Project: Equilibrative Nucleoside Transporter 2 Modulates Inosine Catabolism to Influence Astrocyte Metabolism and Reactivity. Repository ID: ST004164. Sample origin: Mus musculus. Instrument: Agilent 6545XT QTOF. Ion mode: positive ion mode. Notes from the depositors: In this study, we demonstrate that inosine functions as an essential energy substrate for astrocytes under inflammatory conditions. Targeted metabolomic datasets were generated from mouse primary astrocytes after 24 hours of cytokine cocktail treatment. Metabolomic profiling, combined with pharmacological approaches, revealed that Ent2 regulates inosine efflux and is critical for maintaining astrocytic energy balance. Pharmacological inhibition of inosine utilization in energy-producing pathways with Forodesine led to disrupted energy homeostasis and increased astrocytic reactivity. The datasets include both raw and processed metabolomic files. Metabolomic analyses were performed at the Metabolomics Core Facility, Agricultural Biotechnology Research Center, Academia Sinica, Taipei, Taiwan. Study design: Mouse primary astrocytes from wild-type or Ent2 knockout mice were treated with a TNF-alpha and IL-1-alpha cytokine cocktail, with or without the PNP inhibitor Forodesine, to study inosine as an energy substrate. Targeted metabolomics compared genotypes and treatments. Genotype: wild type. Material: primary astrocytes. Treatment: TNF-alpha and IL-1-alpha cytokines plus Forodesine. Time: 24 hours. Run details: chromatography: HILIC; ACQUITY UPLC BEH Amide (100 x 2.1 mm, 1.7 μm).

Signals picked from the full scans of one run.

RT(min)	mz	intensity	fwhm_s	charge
13.05	100.083	4.2e2	61	-
13.05	253.227	3.8e2	52	-
13.05	110.059	3.5e2	3	-
13.05	266.865	3.0e2	4	-
13.06	195.123	4.5e2	17	-
13.06	239.127	3.5e2	16	-
13.06	102.091	2.9e2	3	-
13.06	95.060	3.1e2	7	-
13.07	255.196	2.5e2	7	-
13.07	114.092	2.4e2	5	-
13.08	265.003	5.0e2	94	-
13.10	180.102	3.4e2	19	-
13.10	110.096	3.0e2	7	-
13.10	83.085	2.7e2	5	-
13.11	155.107	3.1e2	6	-
13.11	437.301	2.8e2	7	-
13.11	196.966	2.8e2	4	-
13.11	112.076	4.7e2	87	-
13.12	436.111	2.7e2	10	-
13.13	108.080	3.2e2	3	-
13.14	111.044	3.8e2	11	-
13.14	55.054	3.0e2	9	-
13.14	245.197	2.8e2	5	-
13.15	195.123	4.8e2	27	-
13.17	141.091	3.7e2	11	-
13.19	214.180	4.5e2	62	-
13.19	123.055	4.1e2	21	-
13.21	55.054	3.9e2	6	-
13.21	234.917	3.7e2	9	-
13.21	153.138	4.5e2	69	-
13.21	82.065	2.9e2	6	-
13.23	128.070	3.1e2	20	-
13.24	110.096	3.1e2	7	-
13.24	179.106	2.9e2	6	-
13.24	320.873	2.6e2	4	-
13.26	184.180	3.4e2	14	-
13.26	180.102	3.3e2	8	-
13.26	193.122	3.1e2	9	-
13.26	213.992	2.9e2	13	-
13.26	196.966	2.4e2	5	-
13.27	137.097	4.3e2	4	-
13.28	152.107	3.8e2	4	-
13.29	108.080	3.3e2	6	-
13.29	102.091	3.0e2	6	-
13.30	117.110	7.8e2	81	-
13.31	118.122	3.5e2	9	-
13.31	111.044	2.8e2	5	-
13.31	88.112	2.5e2	4	-
13.34	82.065	5.3e2	14	-
13.35	213.992	3.8e2	5	-
13.35	437.302	2.5e2	7	-
13.37	169.133	4.6e2	20	-
13.38	138.066	1.3e3	103	-
13.38	85.084	3.6e2	4	-
13.39	110.060	3.6e2	5	-
13.39	463.317	3.1e2	17	-
13.40	239.127	4.0e2	10	-
13.41	55.054	3.7e2	3	-
13.41	227.127	3.0e2	4	-
13.41	152.107	2.6e2	4	-
13.41	180.102	2.7e2	3	-
13.42	95.060	3.0e2	7	-
13.43	185.117	2.8e2	5	-
13.43	102.091	2.6e2	5	-
13.44	184.180	4.0e2	14	-
13.45	96.081	3.1e2	4	-
13.46	124.076	7.2e2	5	-
13.46	155.108	3.7e2	7	-
13.47	118.122	4.5e2	17	-
13.48	159.168	3.2e2	18	-
13.48	193.121	2.7e2	5	-
13.49	228.195	2.6e2	3	-
13.50	181.124	3.7e2	11	-
13.51	107.086	4.0e2	28	-
13.53	306.856	2.8e2	11	-
13.54	110.060	4.1e2	6	-
13.54	111.044	3.8e2	9	-
13.56	170.118	3.9e2	7	-
13.56	110.096	3.6e2	13	-
13.56	128.070	3.2e2	14	-
13.57	55.054	3.6e2	6	-
13.57	239.127	3.3e2	5	-
13.57	88.112	3.1e2	8	-
13.58	124.076	6.5e2	9	-
13.59	222.113	3.9e2	24	-
13.61	96.081	3.2e2	9	-
13.61	463.316	2.7e2	7	-
13.62	109.064	4.5e2	9	-
13.62	123.117	3.0e2	4	-
13.63	152.107	3.7e2	22	-
13.66	253.227	3.7e2	8	-
13.66	195.122	4.3e2	33	-
13.66	85.065	3.3e2	5	-
13.67	138.127	3.3e2	6	-
13.70	88.112	2.9e2	4	-
13.71	112.076	4.3e2	25	-
13.71	176.876	2.6e2	5	-
13.72	95.060	3.2e2	7	-
13.73	274.910	3.7e2	14	-
13.76	169.133	3.5e2	10	-
13.76	184.180	4.7e2	25	-
13.76	82.914	4.4e2	40	-
13.76	85.065	2.4e2	2	-
13.78	96.080	3.1e2	5	-
13.81	437.302	2.8e2	4	-
13.83	123.055	2.8e2	6	-
13.84	449.358	3.3e2	12	-
13.85	124.076	5.7e2	10	-
13.85	155.070	3.2e2	5	-
13.85	153.091	3.2e2	18	-
13.86	146.926	4.1e2	25	-
13.86	485.428	3.2e2	4	-
13.86	82.065	3.6e2	4	-
13.86	174.160	3.4e2	5	-
13.88	265.003	3.4e2	7	-
13.89	96.081	3.0e2	6	-
13.91	198.196	3.1e2	3	-
13.92	109.064	4.3e2	4	-
13.92	118.122	4.0e2	25	-
13.93	184.920	2.6e2	6	-
13.94	113.115	2.3e2	5	-
13.97	102.128	3.1e2	4	-
13.97	100.083	2.9e2	4	-
13.99	85.065	2.9e2	4	-
14.00	447.343	2.5e2	5	-
14.04	74.096	1.2e3	28	-
14.04	169.133	3.1e2	5	-
14.05	110.096	3.2e2	17	-
14.05	112.076	4.1e2	6	-
14.08	75.092	3.5e2	10	-
14.10	127.074	3.0e2	5	-
14.11	129.102	1.0e3	30	-
14.12	94.065	4.1e2	104	-
14.12	483.414	2.3e2	3	-
14.14	162.899	4.3e2	15	-
14.14	198.197	3.2e2	7	-
14.16	153.091	3.0e2	3	-
14.17	73.085	3.3e2	8	-
14.18	152.108	2.9e2	2	-
14.19	174.160	3.3e2	17	-
14.19	82.065	2.5e2	4	-
14.20	96.080	3.8e2	2	-
14.20	124.076	4.4e2	2	-
14.21	101.060	3.4e2	6	-
14.25	393.286	3.6e2	7	-
14.27	485.429	4.2e2	42	-
14.27	118.122	3.2e2	5	-
14.27	217.104	2.8e2	3	-
14.30	391.283	2.5e2	8	-
14.30	75.092	3.8e2	3	-
14.30	483.414	3.2e2	7	-
14.31	124.076	5.4e2	13	-
14.31	115.076	2.9e2	4	-
14.35	81.913	4.0e2	38	-
14.35	184.920	2.8e2	6	-
14.37	77.038	3.5e2	4	-
14.39	82.914	3.3e2	9	-
14.40	184.180	4.3e2	24	-
14.41	94.065	3.8e2	12	-
14.43	483.413	3.0e2	7	-
14.45	110.071	3.5e2	7	-
14.45	162.899	3.7e2	46	-
14.46	195.138	3.2e2	4	-
14.47	84.964	2.7e2	3	-
14.48	156.139	2.8e2	8	-
14.51	282.839	2.7e2	3	-
14.52	115.076	3.3e2	6	-
14.52	91.054	2.7e2	5	-
14.54	195.122	3.9e2	18	-
14.54	118.122	3.1e2	7	-
14.57	176.875	4.7e2	129	-
14.58	97.065	6.4e2	6	-
14.58	156.139	3.5e2	5	-
14.59	217.104	3.4e2	18	-
14.60	123.091	3.2e2	3	-
14.60	79.054	2.9e2	5	-
14.61	96.080	3.1e2	6	-
14.62	82.065	3.5e2	6	-
14.63	184.180	3.9e2	19	-
14.64	158.996	3.4e2	7	-
14.64	95.060	3.1e2	3	-
14.64	112.076	2.9e2	4	-
14.64	174.160	2.9e2	13	-
14.64	393.286	2.8e2	14	-
14.65	263.145	2.7e2	3	-
14.65	113.060	3.1e2	13	-
14.67	124.076	6.2e2	15	-
14.68	391.284	3.0e2	15	-
14.69	241.002	3.5e2	38	-
14.70	153.138	4.6e2	31	-
14.70	152.070	4.1e2	43	-
14.71	169.086	2.6e2	6	-
14.75	195.138	3.1e2	17	-
14.75	101.060	3.3e2	4	-
14.75	485.430	3.0e2	6	-
14.76	393.286	3.8e2	5	-
14.76	118.122	3.7e2	10	-
14.78	156.139	3.6e2	7	-
14.78	96.080	2.9e2	4	-
14.80	119.087	3.9e2	12	-
14.82	217.104	4.3e2	8	-
14.82	77.038	2.6e2	2	-
14.82	225.132	2.5e2	4	-
14.86	113.060	3.1e2	4	-
14.87	118.122	3.4e2	20	-
14.88	84.964	3.0e2	3	-
14.89	184.920	2.9e2	3	-
14.90	112.076	3.1e2	4	-
14.90	73.084	4.3e2	50	-
14.90	180.979	2.7e2	6	-
14.91	79.054	3.1e2	4	-
14.91	183.101	2.7e2	4	-
14.91	77.038	2.7e2	4	-
14.92	109.064	3.3e2	5	-
14.94	109.101	3.9e2	6	-
14.95	97.065	5.2e2	4	-
14.95	82.914	3.5e2	28	-
14.95	99.044	3.5e2	34	-
14.96	485.430	3.0e2	8	-
15.00	425.362	3.1e2	5	-
15.00	121.101	4.2e2	46	-
15.00	156.139	3.4e2	9	-
15.01	101.060	3.3e2	3	-
15.01	174.160	2.5e2	3	-
15.02	153.138	3.9e2	3	-
15.02	393.285	3.6e2	8	-
15.03	184.180	3.4e2	7	-
15.05	91.054	3.9e2	5	-
15.05	77.038	3.4e2	6	-
15.06	97.065	5.5e2	7	-
15.07	123.092	2.5e2	5	-
15.11	78.956	3.2e2	7	-
15.11	195.138	3.1e2	7	-
15.11	153.091	2.5e2	6	-
15.13	113.060	3.5e2	9	-
15.13	112.076	3.5e2	5	-
15.15	184.920	2.7e2	6	-
15.15	184.180	3.0e2	4	-
15.16	82.914	3.7e2	11	-
15.16	109.101	3.4e2	10	-
15.17	93.070	3.4e2	12	-
15.19	104.071	2.9e2	4	-
15.20	391.284	4.3e2	26	-
15.21	119.087	3.4e2	14	-
15.21	156.139	2.9e2	3	-
15.22	81.913	3.8e2	36	-
15.24	485.429	2.6e2	7	-
15.24	425.362	3.2e2	13	-
15.25	79.054	2.8e2	9	-
15.26	241.002	3.2e2	7	-
15.28	121.101	3.4e2	8	-
15.29	96.080	3.2e2	4	-
15.32	101.060	2.7e2	5	-
15.34	162.899	3.6e2	2	-
15.34	393.286	3.2e2	2	-
15.34	184.920	3.2e2	9	-
15.35	118.123	3.6e2	4	-
15.35	109.101	3.0e2	3	-
15.36	93.070	3.4e2	15	-
15.36	121.101	3.4e2	16	-
15.38	139.051	3.0e2	2	-
15.38	113.060	2.9e2	7	-
15.39	124.076	5.3e2	24	-
15.39	169.086	3.7e2	8	-
15.40	241.002	3.1e2	4	-
15.40	169.133	3.1e2	13	-
15.42	78.956	2.5e2	2	-
15.43	123.091	3.2e2	2	-
15.43	162.899	2.7e2	3	-
15.44	82.914	3.6e2	30	-
15.45	82.065	3.5e2	5	-
15.45	119.087	3.0e2	11	-
15.48	112.076	3.4e2	5	-
15.49	485.429	3.0e2	4	-
15.49	241.002	3.4e2	5	-
15.50	79.054	3.4e2	15	-
15.50	425.362	3.0e2	3	-
15.52	104.071	3.7e2	8	-
15.53	169.085	4.1e2	9	-
15.54	113.060	3.1e2	4	-
15.57	195.123	4.3e2	58	-
15.58	119.088	3.5e2	3	-
15.58	123.091	3.1e2	5	-
15.58	485.429	2.8e2	4	-
15.59	162.899	2.8e2	4	-
15.62	118.122	3.4e2	15	-
15.63	393.285	3.5e2	23	-
15.64	81.913	3.2e2	7	-
15.65	99.044	3.2e2	13	-
15.65	112.076	2.7e2	8	-
15.66	485.429	2.7e2	3	-
15.67	121.101	3.6e2	2	-
15.69	119.087	3.2e2	13	-
15.70	109.101	3.6e2	19	-
15.70	184.920	3.4e2	2	-
15.70	241.002	3.3e2	17	-
15.70	195.138	3.2e2	6	-
15.71	101.060	3.2e2	2	-
15.72	118.122	3.2e2	4	-
15.72	169.133	3.0e2	9	-
15.76	109.065	3.4e2	3	-
15.78	97.065	6.7e2	17	-
15.79	115.076	3.0e2	4	-
15.79	101.060	3.0e2	3	-
15.80	110.071	5.1e2	79	-
15.80	112.076	3.4e2	3	-
15.80	162.899	3.2e2	10	-
15.81	79.054	3.1e2	11	-
15.83	425.362	3.6e2	7	-
15.84	96.080	3.8e2	5	-
15.86	251.981	2.7e2	3	-
15.87	82.914	3.9e2	9	-
15.89	174.160	3.2e2	4	-
15.89	189.178	2.7e2	3	-
15.89	195.138	3.2e2	5	-
15.90	109.065	3.1e2	4	-
15.92	104.071	4.3e2	18	-
